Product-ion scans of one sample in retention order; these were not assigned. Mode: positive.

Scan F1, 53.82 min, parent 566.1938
• 177.0229	9%
• 229.2684	6%
• 251.2444	8%
• 280.8937	4%
• 283.2441	8%
• 311.1049	100%
• 385.3893	4%
• 447.2014	11%
• 464.4648	4%
• 477.2060	8%
• 491.5268	4%
• 503.5328	6%
• 506.4330	5%
• 519.7086	11%
• 520.3511	5%
• 521.3491	37%
• 547.5343	6%
• 549.3851	4%

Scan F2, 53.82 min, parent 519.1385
• 147.0654	5%
• 149.0448	73%
• 167.0554	13%
• 221.0841	12%
• 223.0632	8%
• 225.0428	6%
• 239.0947	6%
• 281.0511	85%
• 283.0305	2%
• 299.0617	100%
• 326.9655	11%
• 341.0175	10%
• 344.9761	37%
• 359.0283	14%
• 415.0370	20%

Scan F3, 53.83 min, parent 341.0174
• 91.0578	1%
• 324.9867	35%
• 326.9614	1%
• 341.0179	100%

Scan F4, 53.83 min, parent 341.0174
• 123.0744	4%
• 133.0802	3%
• 137.1817	6%
• 214.9907	4%
• 220.0965	3%
• 239.0648	5%
• 267.2606	15%
• 268.2826	3%
• 284.1819	3%
• 285.1927	12%
• 306.3275	4%
• 322.2839	7%
• 323.3482	20%
• 324.1227	3%
• 325.0107	100%
• 325.9686	52%
• 326.7489	6%
• 332.2831	4%

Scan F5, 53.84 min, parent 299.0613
• 109.0694	21%
• 139.0936	11%
• 151.0111	17%
• 169.2000	15%
• 173.0957	12%
• 199.1051	33%
• 201.1046	10%
• 239.2574	44%
• 253.1871	10%
• 254.2367	12%
• 256.2695	10%
• 257.2043	16%
• 267.2859	12%
• 270.3349	10%
• 280.2711	24%
• 281.2108	100%
• 282.3197	17%
• 283.1426	29%

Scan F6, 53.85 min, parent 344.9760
• 191.1380	8%
• 227.1053	7%
• 256.2827	9%
• 267.3301	8%
• 282.1675	22%
• 285.1579	20%
• 287.0687	6%
• 299.2370	16%
• 300.1628	47%
• 303.0410	100%
• 309.3792	13%
• 310.2492	8%
• 313.1804	12%
• 326.2066	12%
• 327.1636	98%
• 328.1098	16%
• 328.9804	41%
• 330.0077	9%

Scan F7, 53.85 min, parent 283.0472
• 125.0371	4%
• 155.0971	2%
• 165.1516	3%
• 173.1968	3%
• 177.1813	3%
• 179.0765	2%
• 199.0779	5%
• 223.1926	7%
• 225.1270	5%
• 227.2188	5%
• 237.2079	9%
• 241.1862	3%
• 247.2227	20%
• 255.1221	3%
• 265.2042	100%
• 266.3340	10%
• 267.0762	24%
• 267.9955	6%

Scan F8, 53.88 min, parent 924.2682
• 300.0050	14%
• 340.9857	14%
• 355.1219	50%
• 371.0641	16%
• 429.0646	43%
• 504.2614	14%
• 519.1689	23%
• 530.0811	10%
• 552.5479	18%
• 577.3049	13%
• 606.8151	10%
• 651.3163	15%
• 713.2063	10%
• 758.3395	14%
• 864.5779	73%
• 878.3627	11%
• 889.1057	100%
• 906.7679	18%

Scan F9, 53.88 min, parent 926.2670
• 355.1306	37%
• 357.1836	22%
• 429.2079	14%
• 431.1216	35%
• 459.0830	15%
• 502.9625	18%
• 520.2494	23%
• 594.6145	15%
• 595.2280	19%
• 602.6650	21%
• 618.5636	26%
• 721.6221	15%
• 805.7051	29%
• 806.6532	29%
• 852.8123	20%
• 866.6719	28%
• 891.3523	100%
• 908.7756	43%

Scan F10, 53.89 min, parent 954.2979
• 281.0824	33%
• 341.1255	43%
• 355.1165	95%
• 357.0781	24%
• 371.1809	57%
• 372.1352	25%
• 373.0655	23%
• 429.1042	100%
• 430.1633	71%
• 431.1607	90%
• 445.2021	41%
• 446.1842	24%
• 505.1883	38%
• 566.4026	28%
• 579.3679	26%
• 612.7789	29%
• 614.6184	39%
• 891.1141	90%

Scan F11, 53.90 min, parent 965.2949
• 233.0791	12%
• 343.2199	12%
• 355.1840	9%
• 377.1699	9%
• 488.9758	11%
• 628.5669	11%
• 650.5768	9%
• 685.6102	12%
• 694.7372	9%
• 703.6086	9%
• 781.9929	25%
• 782.7434	18%
• 851.5380	10%
• 871.6125	12%
• 906.5802	16%
• 935.6299	22%
• 946.9221	60%
• 947.7050	100%

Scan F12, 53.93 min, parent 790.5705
• 183.9974	76%
• 480.3651	2%
• 550.3564	11%
• 605.5787	100%
• 606.3111	4%
• 648.7200	2%
• 649.5540	42%
• 730.5149	12%
• 731.5153	9%
• 732.5903	4%
• 746.5510	2%
• 747.5062	4%
• 772.6047	3%

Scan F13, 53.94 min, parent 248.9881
• 123.0806	9%
• 133.0309	8%
• 175.0231	52%
• 175.9728	5%
• 191.2061	34%
• 193.0869	16%
• 203.2044	12%
• 205.9763	6%
• 207.1017	9%
• 207.9892	56%
• 221.2204	17%
• 231.2107	100%

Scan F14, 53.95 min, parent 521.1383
• 281.0573	22%
• 282.0559	13%
• 283.0659	35%
• 502.5607	6%
• 503.4700	4%
• 504.2703	6%
• 505.1528	100%

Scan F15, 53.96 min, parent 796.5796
• 183.9948	95%
• 412.2526	5%
• 505.2830	3%
• 510.4394	3%
• 655.5375	22%
• 673.5428	10%
• 737.5302	5%
• 753.5229	100%
• 754.5667	2%
• 778.6420	2%
• 796.5911	4%

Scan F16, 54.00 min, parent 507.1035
• 220.9680	8%
• 223.0630	11%
• 225.2125	3%
• 281.0601	19%
• 282.0235	21%
• 282.9703	93%
• 283.9711	22%
• 285.0120	39%
• 342.9432	8%
• 343.9252	8%
• 344.9105	12%
• 417.0375	15%
• 418.0003	8%
• 419.0050	36%
• 461.3535	36%
• 462.3676	100%
• 489.5132	11%
• 491.1605	3%

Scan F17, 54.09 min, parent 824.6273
• 183.9671	94%
• 185.0368	8%
• 262.0624	4%
• 538.4484	3%
• 552.4285	3%
• 627.6351	8%
• 639.6008	18%
• 641.6342	6%
• 683.6880	10%
• 742.5848	4%
• 743.6761	3%
• 748.5990	6%
• 764.5405	14%
• 765.5386	38%
• 766.5884	100%
• 788.4954	3%
• 806.6180	48%
• 807.7367	5%

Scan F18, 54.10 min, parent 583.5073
• 131.0514	4%
• 145.0648	4%
• 185.1106	4%
• 201.2174	6%
• 203.1688	9%
• 261.2626	6%
• 267.1979	9%
• 269.1992	21%
• 271.2596	8%
• 277.1857	6%
• 279.2609	100%
• 285.2339	16%
• 287.2277	7%
• 297.2559	5%
• 491.5467	18%
• 509.4685	6%
• 547.5470	6%
• 565.6279	35%

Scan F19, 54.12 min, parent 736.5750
• 124.9999	3%
• 184.0734	100%
• 185.0770	25%
• 186.0777	10%

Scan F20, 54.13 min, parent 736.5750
• 184.0224	100%
• 185.0120	31%
• 186.0182	12%

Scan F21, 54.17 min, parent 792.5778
• 184.0879	100%
• 526.4363	4%
• 552.4278	3%
• 607.6498	3%
• 651.5907	58%
• 732.5514	4%
• 733.5679	3%
• 734.6542	30%

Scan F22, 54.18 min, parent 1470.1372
• 734.6217	58%
• 735.6143	100%
• 736.5996	57%
• 737.5236	2%
• 748.6022	7%
• 749.5898	13%
• 750.6001	9%
• 917.6420	3%
• 918.6353	6%
• 919.6643	5%
• 1411.1614	6%

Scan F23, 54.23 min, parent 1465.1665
• 713.6125	2%
• 731.6600	56%
• 734.6011	69%
• 735.2068	3%
• 745.6348	3%
• 748.7371	8%
• 914.7246	3%
• 917.6469	100%

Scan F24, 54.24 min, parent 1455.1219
• 718.6292	7%
• 719.5872	30%
• 720.6022	90%
• 721.5554	70%
• 733.8224	5%
• 734.6179	72%
• 735.6396	100%
• 736.7369	15%
• 737.7039	5%
• 748.6710	8%
• 749.6456	11%
• 859.6807	2%
• 903.6666	5%
• 904.6907	5%
• 917.7419	4%
• 918.8008	6%
• 919.7650	2%
• 1396.1426	6%

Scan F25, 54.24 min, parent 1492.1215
• 574.5348	2%
• 697.5975	2%
• 698.4877	5%
• 699.5589	2%
• 734.5914	76%
• 735.5242	3%
• 748.6176	13%
• 749.6360	2%
• 756.5641	9%
• 757.5560	17%
• 758.5780	100%
• 772.5889	13%
• 917.7303	4%
• 941.7527	6%
• 1433.1768	6%

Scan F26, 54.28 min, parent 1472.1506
• 734.5983	24%
• 735.6212	70%
• 736.6036	100%
• 737.6050	75%
• 738.5851	29%
• 748.6740	3%
• 749.6312	12%
• 750.6588	14%
• 751.7081	11%
• 752.7335	4%
• 918.6534	4%
• 919.7418	6%
• 920.7428	4%
• 1413.2172	6%

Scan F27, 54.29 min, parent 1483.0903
• 716.6672	9%
• 718.6621	22%
• 734.5847	57%
• 735.6492	29%
• 736.7491	22%
• 737.6584	5%
• 747.6759	6%
• 748.6835	37%
• 749.6163	36%
• 750.6116	100%
• 751.8881	6%
• 763.6814	7%
• 764.6527	10%
• 766.7095	15%
• 767.6483	6%
• 768.6453	18%
• 933.8367	6%
• 1425.2988	14%

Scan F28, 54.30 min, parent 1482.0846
• 716.6686	4%
• 734.5973	61%
• 735.6226	73%
• 736.5823	42%
• 746.5635	47%
• 747.6993	79%
• 748.5872	100%
• 749.6598	12%
• 750.8894	4%
• 760.6368	4%
• 761.6772	8%
• 762.7295	6%
• 766.7802	4%
• 918.8733	4%
• 919.7351	4%
• 930.7584	11%
• 931.6859	7%
• 1423.1049	10%

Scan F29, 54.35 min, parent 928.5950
• 330.1674	44%
• 335.2040	32%
• 363.2904	32%
• 397.2491	31%
• 550.4949	35%
• 586.7845	34%
• 605.4359	55%
• 621.5475	37%
• 643.6768	34%
• 684.7593	33%
• 703.3469	49%
• 734.6075	39%
• 746.5759	31%
• 808.6079	33%
• 869.5757	58%
• 892.8823	32%
• 910.8101	100%
• 911.8181	77%

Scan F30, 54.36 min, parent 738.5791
• 124.9998	4%
• 184.0733	100%
• 185.0770	44%
• 186.0776	48%
• 187.0810	11%

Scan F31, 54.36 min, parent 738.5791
• 184.0410	100%
• 185.0417	49%
• 186.0372	53%
• 187.0150	15%
• 187.9322	3%
• 679.5371	17%

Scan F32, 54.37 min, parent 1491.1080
• 95.0851	3%
• 97.1013	2%
• 125.0004	3%
• 146.9817	100%
• 184.0730	38%
• 198.0884	8%
• 202.1562	2%
• 239.2369	2%
• 441.2387	7%
• 551.5025	29%
• 552.5048	18%
• 573.4846	29%
• 574.4873	19%
• 697.4807	5%
• 698.4780	6%
• 757.5649	3%
• 1244.1066	2%
• 1263.1216	2%

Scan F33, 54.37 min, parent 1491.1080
• 551.5427	3%
• 573.4976	13%
• 574.4927	13%
• 697.4872	19%
• 698.5045	15%
• 748.5922	9%
• 749.6216	11%
• 756.5789	99%
• 757.5701	100%
• 758.4387	3%

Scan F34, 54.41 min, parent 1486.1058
• 718.6718	47%
• 734.7134	48%
• 735.6165	50%
• 736.6537	71%
• 748.6281	26%
• 749.5988	27%
• 750.7878	100%
• 751.6298	63%
• 752.6556	59%
• 754.6588	15%
• 764.7283	20%
• 766.6403	20%
• 767.7333	20%
• 768.6633	58%
• 901.7375	14%
• 917.4393	16%
• 934.7316	14%
• 1119.4091	39%

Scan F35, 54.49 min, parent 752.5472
• 166.8894	6%
• 167.0585	6%
• 184.0732	100%
• 185.0776	19%
• 186.0781	14%
• 192.0056	6%
• 231.0711	6%
• 303.7722	6%
• 337.6530	7%
• 356.8123	6%
• 388.2975	9%
• 416.9379	6%
• 478.3350	9%
• 562.1013	6%
• 567.2579	7%
• 609.0996	7%
• 625.1071	6%
• 748.2091	6%

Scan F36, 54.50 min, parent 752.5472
• 183.9731	26%
• 361.2541	14%
• 362.2236	31%
• 363.2197	16%
• 364.2543	53%
• 365.2229	68%
• 366.2142	37%
• 387.2559	13%
• 388.2548	36%
• 389.2610	23%
• 390.2637	69%
• 391.2263	100%
• 392.2320	46%
• 478.3481	7%
• 611.5671	21%
• 693.4424	17%
• 734.5410	86%
• 735.4158	6%

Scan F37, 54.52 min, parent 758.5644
• 184.0074	55%
• 573.5862	3%
• 574.5435	12%
• 575.5227	9%
• 697.6981	11%
• 698.5665	100%
• 699.5068	77%
• 700.2515	4%

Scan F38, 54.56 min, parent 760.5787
• 183.9991	100%
• 184.9762	8%
• 186.0569	3%
• 505.1544	3%
• 699.4847	4%
• 700.5483	18%
• 701.5334	19%

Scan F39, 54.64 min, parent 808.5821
• 184.0051	100%
• 623.6928	5%
• 625.6451	2%
• 667.5907	2%
• 747.5753	2%
• 748.5765	16%
• 749.5587	12%
• 750.6002	6%
• 790.6333	3%

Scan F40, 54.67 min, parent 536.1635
• 147.0658	5%
• 149.0450	60%
• 167.0555	12%
• 221.0845	14%
• 223.0637	11%
• 225.0429	5%
• 239.0950	6%
• 281.0515	82%
• 299.0621	100%
• 326.9659	8%
• 341.0183	11%
• 344.9767	27%
• 355.0704	3%
• 359.0290	15%
• 415.0372	41%

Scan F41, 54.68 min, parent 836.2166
• 183.9972	100%
• 184.9853	13%
• 266.9560	13%
• 341.0318	22%
• 343.0807	12%
• 355.0753	34%
• 356.0382	21%
• 357.0341	28%
• 371.0875	45%
• 372.0811	28%
• 373.0985	39%
• 429.0936	28%
• 430.0965	20%
• 431.1010	32%
• 445.1422	30%
• 446.1370	27%
• 447.1346	48%
• 651.5918	99%

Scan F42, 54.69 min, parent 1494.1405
• 734.5865	96%
• 735.5828	15%
• 736.6146	8%
• 748.6113	14%
• 749.6890	2%
• 757.6339	3%
• 758.6145	14%
• 759.6019	19%
• 760.6254	100%
• 761.6472	2%
• 773.6809	2%
• 774.6997	14%
• 917.6699	4%
• 943.7030	5%
• 1435.1724	7%

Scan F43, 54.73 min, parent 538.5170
• 149.0448	67%
• 151.0414	18%
• 167.0551	12%
• 184.0731	100%
• 221.0838	10%
• 223.0648	9%
• 281.0509	55%
• 282.0513	22%
• 283.0481	59%
• 299.0614	65%
• 300.0616	32%
• 301.0587	81%
• 346.9744	17%
• 361.0254	15%
• 415.0355	9%
• 416.0369	12%
• 417.0346	77%
• 505.1059	12%

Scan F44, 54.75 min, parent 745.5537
• 183.9967	100%
• 185.0792	15%
• 478.3903	2%
• 562.5819	23%
• 577.5145	2%
• 602.5819	2%
• 604.6525	8%
• 686.4634	84%
• 727.8008	3%

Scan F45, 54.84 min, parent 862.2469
• 183.9868	100%
• 184.9276	17%
• 207.9486	23%
• 267.0670	18%
• 340.9852	33%
• 355.1362	51%
• 371.0771	82%
• 429.1833	46%
• 445.0911	78%
• 478.4462	17%
• 565.2180	22%
• 655.2408	72%
• 677.6678	47%
• 801.5787	41%
• 802.6260	62%
• 803.5654	18%
• 843.7159	29%
• 844.6630	27%

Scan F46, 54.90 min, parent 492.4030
• 97.9385	4%
• 113.0546	4%
• 123.0797	7%
• 123.1158	6%
• 149.0230	32%
• 167.8566	4%
• 168.1731	5%
• 184.0731	100%
• 217.7518	5%
• 277.7891	5%
• 285.1662	5%
• 291.0898	4%
• 403.9861	8%

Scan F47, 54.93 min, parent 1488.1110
• 478.4826	5%
• 571.5729	9%
• 573.5208	7%
• 695.5226	12%
• 697.5630	8%
• 734.6205	8%
• 746.7522	4%
• 748.6129	12%
• 749.7277	5%
• 753.8713	21%
• 754.5791	32%
• 756.5895	26%
• 757.6934	13%
• 769.6891	3%
• 992.7373	4%
• 1120.9740	100%
• 1121.8688	4%
• 1212.3224	4%

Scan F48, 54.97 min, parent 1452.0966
• 692.6401	4%
• 716.7301	2%
• 718.5660	100%
• 732.6340	9%
• 734.5865	58%
• 735.6011	6%
• 736.6821	4%
• 748.6526	12%
• 901.5720	4%
• 917.7059	10%
• 1392.9263	8%

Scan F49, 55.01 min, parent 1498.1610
• 124.9999	4%
• 184.0732	100%
• 185.0769	20%
• 186.0775	11%

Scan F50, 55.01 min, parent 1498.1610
• 734.6735	29%
• 735.6667	68%
• 736.6505	90%
• 737.6539	63%
• 738.6383	19%
• 749.6866	10%
• 750.7338	12%
• 751.7555	11%
• 760.6814	23%
• 761.6498	64%
• 762.6685	100%
• 763.6845	70%
• 764.6679	27%
• 775.7227	11%
• 776.6625	15%
• 777.6837	14%
• 919.7826	7%
• 1439.2249	14%

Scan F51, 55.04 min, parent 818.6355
• 183.9858	20%
• 562.3120	2%
• 633.5867	8%
• 677.5785	35%
• 758.5969	7%
• 759.5601	20%
• 760.6040	100%
• 761.7330	3%
• 800.6012	4%

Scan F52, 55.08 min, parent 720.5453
• 169.9813	2%
• 184.0170	82%
• 184.9865	5%
• 551.5428	71%
• 577.5359	10%
• 578.5588	13%
• 579.5464	100%
• 596.5629	6%

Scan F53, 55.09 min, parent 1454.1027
• 694.5431	4%
• 718.6692	21%
• 719.6266	32%
• 720.6158	91%
• 732.6285	2%
• 733.6841	3%
• 734.6454	100%
• 735.6293	22%
• 736.6581	16%
• 748.7103	16%
• 749.6289	5%
• 760.6705	2%
• 820.0906	2%
• 903.7167	5%
• 917.7975	5%
• 918.7328	6%
• 919.7595	5%
• 1395.2219	9%

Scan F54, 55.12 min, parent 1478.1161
• 718.6860	14%
• 734.6400	48%
• 744.0627	6%
• 744.6901	100%
• 748.6249	11%
• 758.7451	8%
• 760.6356	7%
• 917.6250	8%
• 927.7725	2%
• 1419.1975	5%

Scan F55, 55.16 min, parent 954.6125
• 304.1719	56%
• 371.3175	37%
• 430.1567	40%
• 507.6911	33%
• 592.4136	30%
• 629.8409	42%
• 630.6204	60%
• 647.5319	47%
• 715.6033	79%
• 734.7383	34%
• 760.7288	38%
• 761.7344	35%
• 883.2762	59%
• 895.9935	58%
• 898.7437	64%
• 919.6233	29%
• 936.9391	100%
• 937.9639	42%

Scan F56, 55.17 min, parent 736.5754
• 124.9997	3%
• 184.0731	100%
• 185.0768	25%
• 186.0775	11%

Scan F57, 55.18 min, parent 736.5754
• 184.0315	100%
• 184.9979	34%
• 186.0184	12%

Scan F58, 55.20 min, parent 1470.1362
• 734.6696	63%
• 735.6569	100%
• 736.6456	63%
• 748.6400	10%
• 749.6624	14%
• 750.6489	9%
• 917.8051	3%
• 918.8021	7%
• 919.7538	4%
• 1411.1388	5%

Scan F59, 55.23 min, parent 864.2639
• 266.9878	5%
• 281.0400	17%
• 340.9894	8%
• 355.0582	93%
• 371.0645	23%
• 429.0893	27%
• 445.1402	21%
• 503.0836	27%
• 519.1935	7%
• 576.5159	4%
• 577.1363	17%
• 593.2426	5%
• 782.7048	12%
• 798.7257	3%
• 813.3309	3%
• 815.1390	100%
• 815.8340	4%
• 829.1603	32%

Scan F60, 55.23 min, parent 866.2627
• 281.0536	8%
• 355.0247	42%
• 356.0510	24%
• 357.0530	33%
• 371.0473	10%
• 373.1375	5%
• 429.1024	12%
• 430.0960	6%
• 431.1638	9%
• 445.0647	7%
• 446.1471	9%
• 447.1364	10%
• 503.0807	7%
• 504.1383	7%
• 505.2043	15%
• 579.1997	8%
• 817.0851	100%
• 831.3044	26%

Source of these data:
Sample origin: Mus musculus
Instrument: LTQ Orbitrap Velos Pro
Preparation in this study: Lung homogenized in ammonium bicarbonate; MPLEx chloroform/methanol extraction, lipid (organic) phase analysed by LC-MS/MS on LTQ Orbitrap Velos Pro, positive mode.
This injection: method: lipidomics LC-MS/MS positive mode, LTQ Orbitrap Velos Pro; material: lung; time: 2 days
Data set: Mouse lung lipidomics response to a wild type infectious clone of H7N9 Influenza virus and mutants
Tags: omics, lipidomics, H7N9
Repository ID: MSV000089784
